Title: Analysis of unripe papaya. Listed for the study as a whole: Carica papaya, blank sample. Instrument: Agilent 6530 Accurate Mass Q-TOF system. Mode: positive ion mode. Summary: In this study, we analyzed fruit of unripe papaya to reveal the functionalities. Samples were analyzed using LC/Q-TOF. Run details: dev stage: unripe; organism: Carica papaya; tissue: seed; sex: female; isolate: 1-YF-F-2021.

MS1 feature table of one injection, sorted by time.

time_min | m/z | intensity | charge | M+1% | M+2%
33.21 | 244.190 | 1.2e3 | - | - | -
33.21 | 441.304 | 1.2e3 | - | - | -
33.22 | 428.248 | 1.2e3 | - | - | -
33.24 | 392.181 | 1.9e3 | 1 | 38 | -
33.25 | 122.095 | 1.2e3 | - | - | -
33.26 | 765.853 | 1.6e3 | - | - | -
33.28 | 59.057 | 2.1e3 | - | - | -
33.28 | 765.353 | 1.9e3 | 1 | 44 | -
33.29 | 644.489 | 2.6e3 | - | - | -
33.31 | 405.297 | 1.6e3 | - | - | -
33.32 | 452.321 | 2.1e3 | - | - | -
33.34 | 280.160 | 1.7e3 | - | - | -
33.35 | 205.138 | 1.3e3 | - | - | -
33.38 | 240.130 | 1.3e3 | - | - | -
33.38 | 300.989 | 2.1e3 | - | - | -
33.38 | 601.466 | 1.3e3 | - | - | -
33.40 | 600.463 | 3.8e3 | - | - | -
33.41 | 441.306 | 1.5e3 | - | - | -
33.41 | 396.330 | 1.2e3 | - | - | -
33.42 | 270.169 | 1.7e3 | - | - | -
33.42 | 663.449 | 1.4e3 | - | - | -
33.43 | 226.177 | 1.2e3 | - | - | -
33.43 | 300.990 | 3.7e3 | 1 | 23 | -
33.46 | 242.245 | 2.1e3 | - | - | -
33.47 | 207.161 | 1.3e3 | - | - | -
33.47 | 427.306 | 1.2e3 | - | - | -
33.49 | 424.360 | 1.7e3 | - | - | -
33.50 | 205.084 | 2.4e3 | - | - | -
33.50 | 193.142 | 1.3e3 | - | - | -
33.51 | 400.165 | 1.9e3 | - | - | -
33.52 | 370.194 | 1.2e3 | - | - | -
33.52 | 344.313 | 1.4e3 | - | - | -
33.53 | 115.078 | 1.2e3 | - | - | -
33.53 | 386.149 | 1.2e3 | - | - | -
33.53 | 230.244 | 1.3e3 | - | - | -
33.53 | 449.328 | 1.2e3 | - | - | -
33.54 | 254.245 | 2.9e3 | - | - | -
33.54 | 370.127 | 1.3e3 | - | - | -
33.54 | 441.300 | 1.8e3 | - | - | -
33.54 | 760.577 | 1.3e3 | 1 | 62 | -
33.55 | 808.374 | 1.2e3 | 1 | 51 | -
33.56 | 240.131 | 1.4e3 | - | - | -
33.56 | 112.086 | 1.4e3 | - | - | -
33.57 | 380.333 | 1.9e3 | - | - | -
33.57 | 280.162 | 1.2e3 | - | - | -
33.58 | 226.178 | 1.3e3 | - | - | -
33.58 | 344.308 | 1.2e3 | - | - | -
33.58 | 130.051 | 2.0e3 | - | - | -
33.59 | 405.294 | 1.4e3 | - | - | -
33.59 | 464.358 | 1.4e3 | - | - | -
33.60 | 117.091 | 1.4e3 | - | - | -
33.62 | 451.357 | 1.2e3 | - | - | -
33.63 | 336.309 | 3.1e3 | - | - | -
33.64 | 380.331 | 1.4e3 | - | - | -
33.64 | 319.281 | 1.3e3 | - | - | -
33.67 | 760.582 | 1.6e3 | - | - | -
33.68 | 112.086 | 1.5e3 | - | - | -
33.68 | 337.214 | 3.2e3 | - | - | -
33.68 | 418.294 | 1.6e3 | - | - | -
33.69 | 441.301 | 1.9e3 | - | - | -
33.70 | 103.955 | 1.3e3 | - | - | -
33.70 | 391.281 | 2.7e3 | 1 | 37 | -
33.71 | 172.097 | 2.0e3 | - | - | -
33.72 | 293.173 | 2.5e3 | - | - | -
33.72 | 441.305 | 1.6e3 | - | - | -
33.72 | 275.255 | 2.1e3 | 1 | 20 | -
33.73 | 421.319 | 1.3e3 | - | - | -
33.73 | 107.070 | 2.1e3 | - | - | -
33.74 | 457.267 | 1.2e3 | - | - | -
33.74 | 207.157 | 1.2e3 | - | - | -
33.75 | 292.282 | 1.3e3 | - | - | -
33.75 | 240.134 | 1.5e3 | - | - | -
33.77 | 270.168 | 1.5e3 | - | - | -
33.78 | 477.361 | 1.3e3 | - | - | -
33.80 | 441.298 | 1.9e3 | - | - | -
33.80 | 207.161 | 1.6e3 | - | - | -
33.80 | 130.050 | 1.6e3 | - | - | -
33.80 | 427.310 | 1.4e3 | - | - | -
33.80 | 313.363 | 1.2e3 | - | - | -
33.81 | 193.145 | 1.2e3 | - | - | -
33.82 | 158.081 | 1.5e3 | - | - | -
33.83 | 441.302 | 1.8e3 | - | - | -
33.84 | 240.132 | 1.2e3 | - | - | -
33.84 | 226.178 | 2.1e3 | - | - | -
33.85 | 405.296 | 1.7e3 | - | - | -
33.85 | 230.245 | 1.5e3 | - | - | -
33.85 | 59.059 | 2.4e3 | - | - | -
33.87 | 449.322 | 1.5e3 | - | - | -
33.87 | 157.011 | 1.3e3 | - | - | -
33.87 | 529.299 | 1.3e3 | - | - | -
33.87 | 130.048 | 1.2e3 | - | - | -
33.88 | 425.361 | 3.1e3 | - | - | -
33.88 | 217.034 | 1.4e3 | - | - | -
33.88 | 270.167 | 1.3e3 | - | - | -
33.88 | 361.218 | 3.6e3 | 1 | 32 | -
33.88 | 441.287 | 1.8e3 | - | - | -
33.89 | 461.282 | 3.7e3 | - | - | -
33.89 | 185.082 | 3.0e3 | - | - | -
33.89 | 448.287 | 2.3e3 | - | - | -
33.89 | 273.095 | 1.9e3 | - | - | -
33.89 | 139.002 | 1.8e3 | - | - | -
33.89 | 760.579 | 1.7e3 | - | - | -
33.90 | 129.017 | 2.1e3 | - | - | -
33.90 | 259.153 | 1.6e3 | - | - | -
33.90 | 405.235 | 3.2e3 | - | - | -
33.91 | 358.291 | 1.2e3 | - | - | -
33.91 | 448.293 | 1.8e3 | - | - | -
33.92 | 228.196 | 3.8e3 | - | - | -
33.92 | 226.180 | 1.4e3 | - | - | -
33.92 | 205.139 | 1.3e3 | - | - | -
33.93 | 463.337 | 2.3e3 | - | - | -
33.94 | 172.097 | 2.1e3 | - | - | -
33.94 | 244.190 | 1.7e3 | - | - | -
33.94 | 405.296 | 1.5e3 | - | - | -
33.94 | 468.389 | 1.2e3 | - | - | -
33.94 | 207.162 | 1.2e3 | - | - | -
33.95 | 290.239 | 2.2e3 | - | - | -
33.95 | 155.153 | 1.2e3 | - | - | -
33.96 | 461.285 | 1.2e3 | - | - | -
33.97 | 228.194 | 3.4e3 | - | - | -
33.97 | 307.263 | 1.3e3 | - | - | -
33.98 | 284.329 | 1.2e3 | - | - | -
33.98 | 320.284 | 2.6e3 | - | - | -
33.99 | 130.049 | 1.4e3 | - | - | -
34.00 | 264.197 | 1.6e3 | - | - | -
34.01 | 264.194 | 1.5e3 | - | - | -
34.02 | 205.087 | 1.2e3 | - | - | -
34.04 | 305.251 | 2.8e3 | - | - | -
34.04 | 350.323 | 2.1e3 | - | - | -
34.04 | 281.264 | 3.2e3 | 1 | 22 | -
34.06 | 69.070 | 1.7e3 | - | - | -
34.07 | 297.238 | 1.6e3 | - | - | -
34.07 | 293.283 | 1.6e3 | - | - | -
34.08 | 306.283 | 1.7e3 | - | - | -
34.08 | 200.171 | 1.7e3 | - | - | -
34.09 | 306.287 | 1.5e3 | - | - | -
34.09 | 663.449 | 1.7e3 | - | - | -
34.10 | 358.292 | 1.8e3 | - | - | -
34.12 | 337.315 | 1.3e3 | - | - | -
34.12 | 205.083 | 1.7e3 | - | - | -
34.12 | 306.291 | 1.5e3 | - | - | -
34.12 | 404.232 | 1.2e3 | - | - | -
34.13 | 230.246 | 1.3e3 | - | - | -
34.14 | 449.326 | 1.3e3 | - | - | -
34.14 | 319.282 | 1.9e3 | 1 | 31 | -
34.16 | 421.321 | 1.4e3 | - | - | -
34.16 | 117.090 | 1.3e3 | - | - | -
34.17 | 205.086 | 1.5e3 | - | - | -
34.17 | 244.189 | 1.2e3 | - | - | -
34.17 | 293.247 | 1.4e3 | - | - | -
34.18 | 230.244 | 1.4e3 | - | - | -
34.19 | 404.236 | 1.2e3 | - | - | -
34.19 | 193.144 | 1.2e3 | - | - | -
34.20 | 112.084 | 1.3e3 | - | - | -
34.20 | 155.150 | 1.2e3 | - | - | -
34.21 | 380.335 | 1.5e3 | - | - | -
34.21 | 226.178 | 1.3e3 | - | - | -
34.23 | 405.297 | 1.8e3 | - | - | -
34.23 | 158.081 | 1.2e3 | - | - | -
34.24 | 336.313 | 2.2e3 | - | - | -
34.24 | 457.271 | 1.2e3 | - | - | -
34.24 | 380.333 | 1.7e3 | - | - | -
34.26 | 122.095 | 1.2e3 | - | - | -
34.26 | 658.500 | 1.2e3 | - | - | -
34.26 | 369.165 | 1.9e3 | - | - | -
34.27 | 398.230 | 1.3e3 | - | - | -
34.27 | 450.354 | 2.8e3 | - | - | -
34.28 | 520.265 | 3.0e3 | - | - | -
34.28 | 114.090 | 1.9e3 | - | - | -
34.28 | 491.226 | 1.5e3 | - | - | -
34.28 | 441.299 | 2.4e3 | 1 | 32 | -
34.29 | 304.293 | 1.2e3 | - | - | -
34.29 | 584.480 | 1.6e3 | - | - | -
34.30 | 457.268 | 1.2e3 | - | - | -
34.30 | 484.381 | 1.2e3 | - | - | -
34.31 | 427.303 | 2.2e3 | - | - | -
34.31 | 240.128 | 1.4e3 | - | - | -
34.31 | 427.367 | 1.3e3 | 1 | 39 | -
34.32 | 117.091 | 1.4e3 | - | - | -
34.33 | 280.260 | 3.2e3 | - | - | -
34.33 | 452.322 | 2.1e3 | - | - | -
34.33 | 336.308 | 1.6e3 | - | - | -
34.35 | 280.161 | 1.2e3 | - | - | -
34.35 | 449.328 | 1.2e3 | - | - | -
34.37 | 230.248 | 1.3e3 | - | - | -
34.37 | 451.356 | 1.2e3 | - | - | -
34.38 | 319.277 | 1.2e3 | - | - | -
34.40 | 158.080 | 1.4e3 | - | - | -
34.41 | 457.269 | 1.4e3 | - | - | -
34.41 | 240.133 | 1.3e3 | - | - | -
34.41 | 427.308 | 1.3e3 | - | - | -
34.41 | 230.243 | 1.4e3 | - | - | -
34.42 | 244.187 | 1.2e3 | - | - | -
34.42 | 193.141 | 1.2e3 | - | - | -
34.43 | 304.295 | 1.3e3 | - | - | -
34.43 | 130.157 | 1.6e3 | - | - | -
34.44 | 240.129 | 1.2e3 | - | - | -
34.46 | 464.126 | 1.9e3 | - | - | -
34.46 | 441.298 | 3.0e3 | - | - | -
34.46 | 371.098 | 2.6e3 | - | - | -
34.46 | 494.167 | 1.5e3 | - | - | -
34.46 | 440.352 | 1.2e3 | - | - | -
34.47 | 452.326 | 1.6e3 | - | - | -
34.47 | 244.190 | 1.3e3 | - | - | -
34.47 | 457.268 | 1.4e3 | - | - | -
34.48 | 465.125 | 1.5e3 | 1 | 42 | -
34.48 | 427.364 | 1.4e3 | - | - | -
34.48 | 223.062 | 1.8e3 | - | - | -
34.48 | 297.079 | 1.6e3 | - | - | -
34.48 | 352.308 | 1.5e3 | - | - | -
34.49 | 199.167 | 1.6e3 | - | - | -
34.49 | 240.134 | 1.3e3 | - | - | -
34.49 | 155.148 | 1.3e3 | - | - | -
34.49 | 405.293 | 1.2e3 | - | - | -
34.51 | 398.233 | 1.7e3 | - | - | -
34.51 | 419.470 | 2.2e3 | - | - | -
34.51 | 158.082 | 1.3e3 | - | - | -
34.52 | 355.284 | 1.5e3 | - | - | -
34.52 | 372.308 | 1.3e3 | - | - | -
34.53 | 421.318 | 2.8e3 | - | - | -
34.53 | 240.129 | 1.3e3 | - | - | -
34.53 | 269.263 | 1.2e3 | - | - | -
34.53 | 427.371 | 1.4e3 | - | - | -
34.53 | 392.288 | 1.3e3 | - | - | -
34.53 | 350.322 | 1.2e3 | - | - | -
34.54 | 130.050 | 2.1e3 | - | - | -
34.54 | 117.091 | 1.5e3 | - | - | -
34.54 | 570.453 | 1.3e3 | - | - | -
34.55 | 226.178 | 1.8e3 | - | - | -
34.56 | 59.057 | 1.8e3 | - | - | -
34.56 | 279.220 | 1.4e3 | - | - | -
34.56 | 127.146 | 1.2e3 | - | - | -
34.56 | 205.084 | 2.0e3 | - | - | -
34.56 | 663.450 | 1.8e3 | - | - | -
34.57 | 228.195 | 3.1e3 | - | - | -
34.57 | 427.309 | 1.2e3 | - | - | -
34.58 | 405.298 | 1.4e3 | - | - | -
34.58 | 312.359 | 2.9e3 | - | - | -
34.58 | 369.426 | 1.6e3 | - | - | -
34.58 | 244.188 | 1.4e3 | - | - | -
34.58 | 275.161 | 1.2e3 | - | - | -
34.59 | 369.424 | 1.7e3 | - | - | -
34.59 | 158.080 | 1.3e3 | - | - | -
34.59 | 172.097 | 2.4e3 | - | - | -
34.59 | 398.229 | 2.0e3 | - | - | -
34.59 | 477.363 | 1.8e3 | 1 | 40 | -
34.59 | 761.581 | 1.3e3 | - | - | -
34.60 | 440.352 | 1.2e3 | - | - | -
34.61 | 207.159 | 1.2e3 | - | - | -
34.62 | 382.434 | 1.2e3 | - | - | -
34.63 | 342.398 | 2.2e3 | - | - | -
34.63 | 240.131 | 1.3e3 | - | - | -
34.63 | 484.380 | 1.3e3 | - | - | -
34.64 | 130.052 | 1.4e3 | - | - | -
34.64 | 427.359 | 1.2e3 | - | - | -
34.65 | 230.246 | 1.5e3 | - | - | -
34.65 | 199.167 | 1.4e3 | - | - | -
34.65 | 304.295 | 1.3e3 | - | - | -
34.65 | 457.269 | 1.6e3 | - | - | -
34.66 | 484.374 | 1.2e3 | - | - | -
34.67 | 452.331 | 1.8e3 | - | - | -
34.67 | 526.427 | 1.5e3 | - | - | -
34.67 | 450.353 | 3.5e3 | - | - | -
34.68 | 193.143 | 1.4e3 | - | - | -
34.68 | 117.091 | 1.2e3 | - | - | -
34.68 | 427.371 | 1.3e3 | - | - | -
34.68 | 115.082 | 1.2e3 | - | - | -
34.69 | 353.319 | 1.4e3 | - | - | -
34.70 | 112.086 | 1.8e3 | - | - | -
34.70 | 410.366 | 1.4e3 | 1 | 29 | -
34.70 | 427.308 | 1.4e3 | - | - | -
34.71 | 261.108 | 2.7e3 | - | - | -
34.71 | 112.038 | 1.3e3 | - | - | -
34.73 | 452.325 | 1.8e3 | - | - | -
34.73 | 404.159 | 1.4e3 | - | - | -
34.73 | 528.408 | 1.2e3 | - | - | -
34.74 | 158.082 | 1.2e3 | - | - | -
34.75 | 427.370 | 1.4e3 | - | - | -
34.77 | 155.149 | 1.3e3 | - | - | -
34.79 | 488.389 | 1.8e3 | - | - | -
34.80 | 240.131 | 1.3e3 | - | - | -
34.81 | 421.323 | 1.8e3 | - | - | -
34.81 | 127.072 | 1.6e3 | - | - | -
34.81 | 251.045 | 1.3e3 | - | - | -
34.81 | 226.179 | 1.3e3 | - | - | -
34.82 | 245.115 | 1.3e3 | - | - | -
34.83 | 427.369 | 1.3e3 | - | - | -
34.83 | 281.154 | 1.2e3 | - | - | -
34.83 | 283.170 | 1.7e3 | - | - | -
34.84 | 137.059 | 2.4e3 | - | - | -
34.84 | 193.134 | 1.8e3 | - | - | -
34.84 | 449.331 | 1.3e3 | - | - | -
34.85 | 172.096 | 2.7e3 | - | - | -
34.85 | 441.303 | 2.0e3 | 1 | 32 | -
34.85 | 453.321 | 1.4e3 | - | - | -
34.85 | 178.125 | 1.2e3 | - | - | -
34.86 | 228.194 | 3.2e3 | - | - | -
34.86 | 245.114 | 1.4e3 | - | - | -
34.86 | 205.138 | 1.2e3 | - | - | -
34.86 | 405.296 | 1.5e3 | - | - | -
34.86 | 392.285 | 1.4e3 | - | - | -
34.88 | 343.207 | 2.4e3 | 1 | 27 | -
34.88 | 482.400 | 2.1e3 | - | - | -
34.89 | 352.314 | 1.7e3 | 1 | 38 | -
34.89 | 427.372 | 1.3e3 | - | - | -
34.89 | 453.319 | 1.5e3 | - | - | -
34.90 | 451.353 | 1.2e3 | - | - | -
34.91 | 205.084 | 1.5e3 | - | - | -
34.91 | 115.080 | 1.2e3 | - | - | -
34.92 | 438.374 | 3.0e3 | - | - | -
34.92 | 284.327 | 1.2e3 | - | - | -
34.92 | 193.141 | 1.4e3 | - | - | -
34.93 | 439.377 | 1.3e3 | - | - | -
34.93 | 360.057 | 1.2e3 | - | - | -
34.94 | 244.187 | 1.4e3 | - | - | -
34.95 | 226.178 | 1.5e3 | - | - | -
34.96 | 333.298 | 1.5e3 | - | - | -
34.96 | 182.186 | 1.2e3 | - | - | -
34.96 | 405.294 | 1.4e3 | - | - | -
34.97 | 240.130 | 1.4e3 | - | - | -
34.98 | 360.058 | 1.3e3 | - | - | -
34.98 | 199.167 | 1.3e3 | - | - | -
34.99 | 366.406 | 1.3e3 | - | - | -
34.99 | 352.310 | 1.2e3 | - | - | -
35.00 | 151.096 | 1.6e3 | - | - | -
35.01 | 419.471 | 1.4e3 | - | - | -
35.01 | 427.371 | 1.4e3 | - | - | -
35.01 | 441.296 | 2.0e3 | - | - | -
35.02 | 399.233 | 1.8e3 | - | - | -
35.02 | 158.081 | 1.5e3 | - | - | -
35.03 | 377.322 | 1.2e3 | - | - | -
35.03 | 452.327 | 2.1e3 | - | - | -
35.04 | 351.326 | 1.2e3 | - | - | -
35.05 | 107.070 | 3.1e3 | - | - | -
35.05 | 244.188 | 1.5e3 | - | - | -
35.05 | 336.307 | 1.2e3 | - | - | -
35.05 | 333.296 | 2.1e3 | 1 | 21 | -
35.05 | 760.577 | 2.0e3 | - | - | -
35.05 | 230.245 | 1.6e3 | - | - | -
35.05 | 352.314 | 1.3e3 | - | - | -
35.06 | 663.450 | 1.5e3 | - | - | -
35.07 | 193.142 | 1.3e3 | - | - | -
35.07 | 477.361 | 1.5e3 | - | - | -
35.08 | 306.296 | 1.8e3 | - | - | -
35.09 | 440.355 | 1.3e3 | - | - | -
35.10 | 332.961 | 2.6e3 | 1 | 29 | 19
35.10 | 130.049 | 1.9e3 | - | - | -
35.10 | 405.300 | 1.2e3 | - | - | -
35.10 | 419.475 | 1.6e3 | - | - | -
35.13 | 122.095 | 1.3e3 | - | - | -
35.13 | 115.083 | 1.2e3 | - | - | -
35.13 | 333.301 | 1.2e3 | - | - | -
35.15 | 366.404 | 1.6e3 | - | - | -
35.15 | 449.331 | 1.3e3 | - | - | -
35.16 | 230.245 | 1.5e3 | - | - | -
35.16 | 115.081 | 1.3e3 | - | - | -
35.16 | 226.178 | 1.2e3 | - | - | -
35.16 | 427.310 | 1.2e3 | - | - | -
35.17 | 130.048 | 1.5e3 | - | - | -
35.19 | 452.322 | 1.8e3 | - | - | -
35.21 | 457.271 | 1.4e3 | - | - | -
35.21 | 366.407 | 1.8e3 | 1 | 28 | -
35.21 | 205.085 | 1.5e3 | - | - | -
35.21 | 304.293 | 1.2e3 | - | - | -
35.21 | 405.292 | 1.2e3 | - | - | -
35.21 | 193.143 | 1.2e3 | - | - | -
35.22 | 130.051 | 1.4e3 | - | - | -
35.22 | 403.229 | 1.5e3 | - | - | -
35.24 | 441.300 | 2.4e3 | - | - | -
35.24 | 366.404 | 1.7e3 | - | - | -
35.24 | 130.050 | 1.4e3 | - | - | -
35.25 | 354.406 | 1.3e3 | - | - | -
35.26 | 230.246 | 1.4e3 | - | - | -
35.28 | 626.496 | 1.4e3 | - | - | -
35.28 | 761.579 | 1.2e3 | - | - | -
35.29 | 471.331 | 1.7e3 | - | - | -
35.29 | 441.311 | 1.4e3 | - | - | -
35.30 | 443.283 | 2.1e3 | - | - | -
35.31 | 296.125 | 2.6e3 | - | - | -
35.31 | 101.071 | 1.6e3 | - | - | -
35.31 | 296.127 | 2.4e3 | - | - | -
35.31 | 471.323 | 1.4e3 | - | - | -
35.32 | 59.060 | 3.1e3 | - | - | -
35.32 | 499.304 | 1.6e3 | - | - | -
35.32 | 442.270 | 2.8e3 | - | - | -
35.32 | 233.117 | 1.5e3 | - | - | -
35.32 | 458.291 | 1.5e3 | 1 | 29 | -
35.32 | 403.232 | 1.3e3 | - | - | -
35.32 | 490.394 | 1.3e3 | - | - | -
35.33 | 499.296 | 1.5e3 | - | - | -
35.33 | 427.309 | 1.4e3 | 2 | 36 | -
35.35 | 394.346 | 1.4e3 | - | - | -
35.36 | 228.195 | 2.0e3 | - | - | -
35.36 | 127.146 | 1.2e3 | - | - | -
35.37 | 427.370 | 1.6e3 | 1 | 36 | -
35.37 | 786.592 | 1.2e3 | - | - | -
35.38 | 207.160 | 1.4e3 | - | - | -
35.39 | 403.230 | 1.6e3 | - | - | -
35.40 | 352.310 | 1.3e3 | - | - | -
35.40 | 155.150 | 1.2e3 | - | - | -
